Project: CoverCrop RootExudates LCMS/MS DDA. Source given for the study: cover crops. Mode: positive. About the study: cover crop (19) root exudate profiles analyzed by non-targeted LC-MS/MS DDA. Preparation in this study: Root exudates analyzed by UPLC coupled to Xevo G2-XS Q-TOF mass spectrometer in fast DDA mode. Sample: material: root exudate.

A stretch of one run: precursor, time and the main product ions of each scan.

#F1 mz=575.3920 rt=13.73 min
    [89.0569,32]
    [89.0632,36]
    [232.0991,32]
    [271.2366,35]
    [369.2282,54]
    [512.3777,100]

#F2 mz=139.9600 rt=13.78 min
    [58.0262,4]
    [58.0301,10]
    [58.0380,4]
    [80.9734,33]
    [80.9792,15]
    [83.0494,5]
    [98.9816,5]
    [98.9868,5]
    [100.0759,100]

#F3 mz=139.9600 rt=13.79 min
    [69.0370,7]
    [80.0512,5]
    [80.9737,38]
    [82.0709,7]
    [83.0593,10]
    [98.0562,7]
    [98.0648,9]
    [98.9795,5]
    [100.0726,32]
    [100.0783,100]

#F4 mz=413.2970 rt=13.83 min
    [191.1019,55]
    [271.0600,55]
    [395.1876,100]

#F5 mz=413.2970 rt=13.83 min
    [145.0961,72]
    [239.0539,100]
    [255.1465,100]
    [273.1728,62]
    [377.2296,62]
    [385.1334,62]
    [396.1955,83]
    [396.2104,97]

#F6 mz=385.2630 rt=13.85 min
    [100.0791,43]
    [108.0506,43]
    [133.0634,43]
    [148.0617,100]
    [179.0379,64]
    [183.0946,71]
    [225.0851,60]
    [241.1441,45]

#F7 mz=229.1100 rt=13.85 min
    [74.0643,11]
    [107.0534,3]
    [107.0604,3]
    [131.0566,4]
    [144.0970,10]
    [145.1013,4]
    [148.0886,100]
    [172.0933,5]
    [186.0959,3]
    [197.0454,3]
    [214.1490,3]
    [214.1588,5]

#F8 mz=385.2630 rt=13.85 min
    [127.0770,62]
    [160.9967,59]
    [179.9787,62]
    [183.1383,71]
    [339.1845,68]
    [341.2304,100]

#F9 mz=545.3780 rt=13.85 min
    [149.0636,75]
    [321.1487,89]
    [386.4464,93]
    [454.2976,71]
    [474.8853,64]
    [500.2822,75]
    [504.2727,100]

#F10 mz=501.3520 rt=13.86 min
    [133.0595,27]
    [135.0790,100]
    [238.1328,28]
    [245.0535,28]
    [249.1481,34]
    [277.1464,34]
    [277.1618,59]
    [295.1698,37]
    [295.1792,30]
    [296.1757,34]
    [303.1299,31]
    [437.2894,35]

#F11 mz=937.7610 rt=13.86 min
    [104.1101,100]
    [133.0977,57]
    [605.2766,75]
    [753.5434,41]
    [789.6103,48]
    [892.6792,45]
    [896.9523,48]

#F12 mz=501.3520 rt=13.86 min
    [93.0696,14]
    [135.0676,12]
    [135.0791,21]
    [157.1053,12]
    [165.0443,19]
    [177.0945,15]
    [179.0556,14]
    [250.1288,14]
    [265.1688,18]
    [277.1622,18]
    [295.1724,100]
    [341.0804,17]
    [416.4723,16]

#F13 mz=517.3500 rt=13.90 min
    [188.1492,100]
    [251.1662,92]
    [299.2060,75]
    [367.1265,79]
    [431.5255,96]
    [472.1160,75]
    [476.3762,83]

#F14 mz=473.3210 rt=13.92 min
    [215.0741,72]
    [287.1951,100]
    [300.6996,69]
    [305.1705,66]

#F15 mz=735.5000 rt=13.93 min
    [83.0849,4]
    [218.1426,4]
    [298.2442,4]
    [309.2693,4]
    [479.2558,3]
    [509.3602,6]
    [643.4828,4]
    [645.5343,4]
    [646.5124,4]
    [675.6488,3]
    [722.7932,5]
    [735.4999,100]

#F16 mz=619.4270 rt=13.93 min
    [69.0720,100]
    [139.0328,75]
    [419.3019,69]
    [537.9323,56]
    [573.4485,62]

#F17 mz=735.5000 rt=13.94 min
    [126.1378,6]
    [211.1638,5]
    [267.8018,7]
    [577.5209,7]
    [599.5184,6]
    [646.5154,10]
    [689.5013,14]
    [707.4340,16]
    [735.5001,100]

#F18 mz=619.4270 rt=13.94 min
    [153.1700,100]
    [285.9433,65]
    [385.1924,65]
    [566.0245,58]

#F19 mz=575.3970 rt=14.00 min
    [167.0653,91]
    [195.1230,86]
    [219.1338,82]
    [231.1385,100]
    [313.2661,91]
    [333.1838,82]

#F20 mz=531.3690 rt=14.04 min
    [85.0739,6]
    [246.1613,20]
    [300.2463,7]
    [317.2116,6]
    [432.3236,9]
    [450.9329,7]
    [472.9952,16]
    [485.3058,6]
    [531.3726,100]

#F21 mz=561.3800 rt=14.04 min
    [64.9823,100]
    [101.1050,86]
    [195.1293,56]
    [317.9153,58]
    [347.1750,67]
    [439.8512,56]
    [478.9273,50]

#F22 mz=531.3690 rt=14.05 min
    [97.1017,47]
    [178.1270,40]
    [200.8994,56]
    [234.1229,60]
    [237.2327,100]
    [306.2092,40]
    [391.3320,98]

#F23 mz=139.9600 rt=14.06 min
    [69.0328,5]
    [80.9736,35]
    [98.9833,5]
    [100.0786,100]
    [100.0849,21]
    [100.1010,5]
    [109.0895,4]
    [115.0476,6]

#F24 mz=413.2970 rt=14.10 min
    [154.1483,69]
    [157.0841,43]
    [225.0663,36]
    [245.0743,33]
    [273.1463,100]
    [313.1952,34]
    [395.0675,36]

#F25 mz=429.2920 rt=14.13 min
    [133.1086,56]
    [215.1263,44]
    [259.0527,48]
    [357.1493,100]
    [359.6757,36]
    [371.1687,54]
    [393.2366,38]

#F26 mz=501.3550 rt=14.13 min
    [135.0770,17]
    [277.1582,18]
    [277.1667,22]
    [289.1546,19]
    [290.9521,22]
    [293.8664,26]
    [295.1695,100]
    [295.1861,60]
    [419.9648,19]

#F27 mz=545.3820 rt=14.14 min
    [237.1476,27]
    [241.0437,27]
    [309.2093,10]
    [338.0821,16]
    [343.1284,13]
    [363.1491,13]
    [473.4148,10]
    [504.2895,10]
    [513.1913,12]
    [545.3753,100]

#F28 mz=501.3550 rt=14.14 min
    [133.0885,16]
    [165.0452,22]
    [167.0533,30]
    [247.0919,22]
    [255.0978,26]
    [277.1693,20]
    [295.1705,87]
    [295.1873,100]
    [331.2010,21]
    [461.3468,20]

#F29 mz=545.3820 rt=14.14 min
    [227.1223,82]
    [299.1965,96]
    [382.3116,82]
    [494.0314,100]

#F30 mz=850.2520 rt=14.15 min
    [281.0547,14]
    [297.0823,20]
    [355.0673,72]
    [355.0863,13]
    [356.0692,10]
    [371.1046,100]
    [371.1269,10]
    [372.1074,30]
    [429.0889,22]
    [429.1050,22]
    [445.1174,42]
    [445.1362,11]
    [446.1135,14]
    [446.1263,8]
    [485.4490,7]
    [504.1335,16]
    [519.1378,11]
    [627.4357,10]

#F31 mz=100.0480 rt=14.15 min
    [58.0257,9]
    [58.0307,25]
    [67.0457,15]
    [69.0354,100]
    [82.0633,11]
    [98.0643,10]
    [98.0713,48]

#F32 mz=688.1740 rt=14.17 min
    [223.0935,30]
    [265.1137,26]
    [289.3017,59]
    [297.0876,49]
    [297.1179,28]
    [297.1859,27]
    [299.0883,43]
    [341.0256,27]
    [342.0204,46]
    [343.0182,100]
    [357.0656,74]
    [431.0745,77]
    [431.1016,89]
    [432.0537,32]
    [432.0802,73]
    [434.0848,48]
    [503.3166,54]
    [568.0833,42]

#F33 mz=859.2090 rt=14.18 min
    [271.9967,3]
    [389.9920,4]
    [437.3820,3]
    [441.2944,15]
    [504.4989,3]
    [564.8507,4]
    [653.3781,2]
    [686.5157,2]
    [776.9301,3]
    [859.2128,100]

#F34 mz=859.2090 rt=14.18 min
    [265.1448,1]
    [321.0442,1]
    [358.0650,1]
    [375.0749,2]
    [417.2341,2]
    [441.3031,1]
    [443.3175,1]
    [728.9853,1]
    [842.9968,2]
    [843.5773,1]
    [845.0930,2]
    [859.2053,100]

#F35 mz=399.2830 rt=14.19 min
    [150.0995,20]
    [192.1051,100]
    [257.0416,26]
    [270.9964,25]
    [325.1325,57]
    [340.2851,21]
    [341.0186,29]
    [381.2237,18]

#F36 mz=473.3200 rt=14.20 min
    [228.9864,21]
    [390.9740,26]
    [433.3555,23]
    [446.2354,15]
    [473.3208,100]

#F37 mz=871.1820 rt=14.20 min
    [96.9266,3]
    [787.2930,3]
    [848.2563,3]
    [853.6283,4]
    [871.1831,100]

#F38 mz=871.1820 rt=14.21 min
    [175.1241,4]
    [341.1962,4]
    [441.2379,5]
    [524.4738,3]
    [617.5258,3]
    [871.1907,100]

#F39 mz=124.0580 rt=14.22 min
    [83.0613,100]
    [83.0676,42]
    [97.0839,24]
    [106.0646,22]
    [107.0606,51]
    [108.0700,40]

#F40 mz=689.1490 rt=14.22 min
    [151.1511,15]
    [208.0324,19]
    [223.0828,32]
    [240.1319,22]
    [262.2239,25]
    [329.9540,16]
    [343.0252,100]
    [344.0158,21]
    [346.0176,17]
    [358.0710,41]
    [359.0664,17]
    [373.1039,17]
    [391.2100,35]
    [401.9766,15]
    [403.0027,21]
    [432.0945,34]
    [433.0853,53]
    [471.4685,17]

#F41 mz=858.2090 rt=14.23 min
    [175.1286,3]
    [375.1071,4]
    [469.1956,3]
    [517.3589,8]
    [757.5297,3]
    [776.9475,3]
    [795.5521,4]
    [858.2023,100]

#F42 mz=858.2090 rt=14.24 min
    [281.2024,7]
    [322.1365,5]
    [371.1311,6]
    [441.2956,33]
    [457.3114,4]
    [742.6397,4]
    [786.6749,7]
    [806.5521,4]
    [837.3490,6]
    [842.5751,5]
    [858.2184,100]

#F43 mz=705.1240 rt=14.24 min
    [461.3279,100]
    [622.9505,92]
    [641.5245,92]
    [692.9579,92]

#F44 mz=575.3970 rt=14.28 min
    [359.1094,62]
    [465.2112,86]
    [472.2530,100]

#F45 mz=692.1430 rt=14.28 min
    [259.1710,70]
    [431.0901,100]

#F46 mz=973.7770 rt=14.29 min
    [729.6669,5]
    [899.6122,7]
    [933.1637,5]
    [973.7722,100]

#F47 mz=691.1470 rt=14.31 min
    [122.1356,34]
    [231.1381,34]
    [430.8598,40]
    [433.0953,38]
    [532.5403,40]
    [575.1584,100]
    [582.9752,38]
    [676.9109,34]

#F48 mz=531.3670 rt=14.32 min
    [111.0399,72]
    [295.1617,100]

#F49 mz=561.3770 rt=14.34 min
    [109.0261,11]
    [133.0877,11]
    [151.1022,20]
    [169.0230,11]
    [259.0776,10]
    [291.1959,10]
    [341.0132,11]
    [439.8116,10]
    [528.2919,11]
    [531.8986,12]
    [543.4883,14]
    [561.3817,100]

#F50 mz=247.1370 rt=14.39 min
    [83.0603,4]
    [105.0693,8]
    [107.0615,3]
    [124.0878,100]
    [124.0952,34]
    [125.0836,3]
    [148.0901,14]
    [149.0860,3]
    [149.0948,9]
    [150.1272,4]
    [164.9848,4]
    [165.1200,7]
    [189.1111,3]
    [207.0358,7]

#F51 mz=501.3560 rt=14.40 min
    [133.0712,21]
    [167.0455,39]
    [203.1415,26]
    [245.1218,20]
    [277.1565,39]
    [295.1700,21]
    [295.1823,100]
    [297.2220,19]
    [358.9892,19]
    [370.1263,17]
    [395.1271,19]
    [417.1059,19]
    [422.2052,26]

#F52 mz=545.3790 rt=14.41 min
    [147.0374,83]
    [260.1837,67]
    [262.1472,60]
    [264.1009,80]
    [273.1147,93]
    [321.1958,60]
    [380.2236,80]
    [407.0447,63]
    [473.2424,60]
    [500.2940,60]
    [503.3440,100]

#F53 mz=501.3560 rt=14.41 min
    [165.0361,24]
    [177.0492,30]
    [202.1237,25]
    [252.1982,35]
    [279.9263,25]
    [288.1216,29]
    [295.1699,100]
    [295.1815,30]
    [317.2397,52]
    [332.1008,34]
    [461.2769,49]

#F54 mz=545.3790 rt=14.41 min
    [97.0314,100]
    [260.1551,73]
    [305.1268,92]
    [305.1477,78]
    [357.1921,54]
    [420.2375,65]
    [426.2854,57]
    [457.2306,65]
    [463.1959,49]
    [464.2011,54]

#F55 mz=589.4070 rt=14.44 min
    [124.0827,56]
    [177.1204,59]
    [185.0910,71]
    [217.1564,100]
    [229.0020,62]
    [344.9977,71]
    [504.4069,74]
    [549.3747,53]
    [561.3289,53]
    [578.4330,53]

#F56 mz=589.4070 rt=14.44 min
    [181.0498,55]
    [241.0509,55]
    [255.0224,100]
    [354.8881,55]
    [393.1063,67]
    [457.2939,58]
    [516.2895,58]

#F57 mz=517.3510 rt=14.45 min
    [82.8704,28]
    [205.0499,23]
    [226.9672,26]
    [345.2012,24]
    [403.3096,45]
    [517.3505,100]

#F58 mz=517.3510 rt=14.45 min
    [148.0262,100]
    [195.0649,42]
    [217.0485,47]
    [297.1139,63]
    [299.1057,63]
    [313.0365,58]
    [353.2634,42]
    [501.3068,65]

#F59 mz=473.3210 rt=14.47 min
    [203.0616,62]
    [256.0777,62]
    [268.9688,53]
    [343.1386,100]
    [388.1333,62]
    [415.3728,97]
    [424.7486,85]
    [428.1562,53]
    [429.2435,53]
    [446.2766,59]

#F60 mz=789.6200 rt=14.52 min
    [89.0566,5]
    [169.1693,11]
    [391.2809,5]
    [431.3165,6]
    [601.5332,5]
    [636.9445,4]
    [669.8748,5]
    [789.6201,100]

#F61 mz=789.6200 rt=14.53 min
    [127.0775,7]
    [275.0862,6]
    [346.1891,7]
    [377.2618,6]
    [417.9619,7]
    [452.4010,5]
    [706.9227,6]
    [748.9539,8]
    [789.6234,100]

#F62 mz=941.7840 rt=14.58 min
    [587.3752,7]
    [761.5812,5]
    [859.9407,6]
    [860.9749,7]
    [901.9745,9]
    [926.7885,6]
    [936.4579,5]
    [941.7776,100]

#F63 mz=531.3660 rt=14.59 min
    [146.9999,66]
    [277.9241,91]
    [282.1846,59]
    [293.2082,56]
    [305.1638,69]
    [371.1534,100]
    [459.2651,63]

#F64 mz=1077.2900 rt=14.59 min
    [225.0816,69]
    [429.0952,100]
    [919.7451,92]
    [928.2137,88]
    [1031.0996,69]

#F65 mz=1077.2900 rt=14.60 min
    [73.0449,78]
    [297.2368,67]
    [449.1171,67]
    [520.1473,67]
    [614.1163,89]
    [717.2988,89]
    [741.3908,74]
    [864.3287,100]
    [919.4122,93]
    [1037.0273,82]

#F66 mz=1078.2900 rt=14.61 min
    [169.0506,16]
    [201.0945,12]
    [435.9728,100]
    [450.1155,14]
    [909.5205,14]
    [1048.2235,22]
    [1078.2939,62]

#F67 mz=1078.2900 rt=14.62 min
    [151.1123,100]
    [372.0998,28]
    [429.0868,40]
    [446.1207,38]
    [452.8711,28]
    [1054.4611,51]

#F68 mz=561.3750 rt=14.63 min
    [95.0860,55]
    [231.0553,100]
    [328.1141,61]
    [361.3316,85]
    [371.1320,61]
    [392.8881,58]
    [439.8001,76]
    [522.1069,67]

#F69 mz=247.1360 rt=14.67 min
    [66.0310,2]
    [83.0566,2]
    [107.0588,5]
    [108.0967,2]
    [124.0871,100]
    [125.0953,13]
    [141.0119,11]
    [148.0865,7]
    [148.0952,9]
    [149.0869,2]
    [149.0943,3]
    [163.0990,4]
    [165.1036,5]
    [202.0482,3]
    [207.0318,5]
    [229.1313,3]

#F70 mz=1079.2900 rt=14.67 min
    [418.2754,81]
    [447.1317,81]
    [448.1283,89]
    [495.1986,70]
    [794.2746,100]
    [1044.2507,67]
    [1051.3612,78]
    [1077.3606,93]

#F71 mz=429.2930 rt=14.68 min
    [131.0487,73]
    [142.0862,58]
    [147.0719,64]
    [177.0904,61]
    [201.0322,100]
    [329.9304,97]
    [343.2253,61]
    [399.0193,64]
    [429.2866,73]

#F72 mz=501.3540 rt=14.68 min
    [277.1670,70]
    [295.1770,100]
    [359.9778,24]
    [379.7964,16]
    [418.8242,22]
    [459.3060,12]
    [460.3640,16]
    [501.3528,65]

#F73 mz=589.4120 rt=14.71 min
    [283.0651,74]
    [397.2271,61]
    [404.9698,100]
    [515.4910,65]

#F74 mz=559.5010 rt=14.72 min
    [279.1010,100]
    [292.7359,78]
    [314.0032,66]
